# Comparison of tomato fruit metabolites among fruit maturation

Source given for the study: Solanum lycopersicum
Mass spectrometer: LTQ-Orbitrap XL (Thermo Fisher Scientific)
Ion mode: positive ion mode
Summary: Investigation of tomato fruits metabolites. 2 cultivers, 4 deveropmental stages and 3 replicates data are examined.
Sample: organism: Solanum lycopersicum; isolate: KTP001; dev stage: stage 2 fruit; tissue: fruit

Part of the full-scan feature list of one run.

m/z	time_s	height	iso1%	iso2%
578.054	3753	3.5e4	-	-
515.421	3755	4.9e4	-	-
578.028	3762	3.6e4	-	-
199.180	3764	4.3e4	-	-
578.012	3764	3.6e4	-	-
235.175	3766	5.7e4	-	-
195.088	3770	1.2e5	-	-
422.348	3770	3.8e4	-	-
578.055	3772	4.2e4	-	-
199.171	3780	5.9e4	-	-
354.337	3782	1.7e5	25	-
235.175	3782	4.3e4	-	-
336.326	3784	5.9e4	-	-
199.168	3784	5.3e4	-	-
577.930	3788	3.2e4	-	-
577.801	3790	4.1e4	-	-
378.045	3803	3.6e4	-	-
327.090	3807	5.0e4	-	-
641.270	3807	4.0e4	-	-
199.170	3813	6.0e4	-	-
327.100	3819	5.0e4	-	-
577.662	3819	3.6e4	-	-
327.094	3823	4.8e4	-	-
327.080	3825	5.1e4	-	-
327.087	3829	4.3e4	-	-
577.705	3829	4.2e4	-	-
577.611	3829	3.4e4	-	-
577.537	3829	3.3e4	-	-
199.174	3831	6.9e4	-	-
199.172	3840	5.7e4	-	-
235.176	3850	6.9e4	-	-
810.917	3852	2.3e5	-	-
818.914	3852	3.2e4	-	-
282.222	3856	4.0e4	-	-
577.942	3856	3.6e4	-	-
235.173	3856	3.2e4	-	-
327.091	3862	4.5e4	-	-
577.995	3862	3.1e4	-	-
195.088	3870	1.3e5	-	-
199.167	3872	5.8e4	-	-
577.813	3872	3.2e4	-	-
578.007	3874	3.2e4	-	-
810.415	3875	2.3e5	-	-
540.612	3875	5.9e4	-	-
818.412	3875	3.9e4	53	-
327.096	3885	5.4e4	-	-
327.090	3889	3.9e4	-	-
199.180	3891	3.2e4	-	-
577.862	3895	3.3e4	-	-
199.167	3897	5.9e4	-	-
212.092	3897	4.6e4	-	-
235.175	3903	6.5e4	-	-
235.185	3903	6.3e4	-	-
199.169	3913	7.0e4	-	-
327.076	3913	4.6e4	-	-
327.086	3914	4.7e4	-	-
577.426	3914	4.0e4	-	-
235.176	3918	6.8e4	15	-
554.176	3922	6.7e4	-	-
327.067	3922	3.3e4	-	-
537.149	3922	3.2e4	-	-
371.101	3924	1.1e5	24	17
577.767	3926	3.3e4	-	-
577.730	3926	3.3e4	-	-
513.405	3928	1.3e5	30	-
199.167	3928	5.8e4	-	-
307.990	3930	3.2e4	-	-
327.070	3932	4.0e4	-	-
195.088	3934	1.0e5	-	-
327.081	3934	4.0e4	-	-
327.075	3936	3.3e4	-	-
195.088	3946	8.3e4	-	-
195.088	3953	9.2e4	-	-
104.107	3955	4.5e4	-	-
577.593	3955	3.3e4	-	-
195.088	3959	1.1e5	-	-
235.176	3959	5.7e4	-	-
147.031	3961	6.7e4	-	-
199.166	3961	5.9e4	-	-
327.078	3969	3.3e4	-	-
235.176	3975	5.5e4	-	-
199.180	3981	4.0e4	-	-
535.271	3985	3.8e4	-	-
199.167	3987	6.7e4	-	-
327.082	3987	6.0e4	-	-
327.074	3998	4.6e4	-	-
235.176	4000	5.0e4	-	-
199.164	4002	7.4e4	-	-
235.177	4010	6.3e4	-	-
327.061	4014	3.5e4	-	-
327.055	4016	5.9e4	-	-
577.672	4016	3.2e4	-	-
577.815	4016	3.1e4	-	-
577.693	4021	3.3e4	-	-
540.947	4029	5.0e4	-	-
235.187	4029	4.1e4	-	-
235.184	4031	1.2e5	-	-
102.092	4031	3.2e4	-	-
327.058	4033	4.7e4	-	-
327.051	4041	3.9e4	-	-
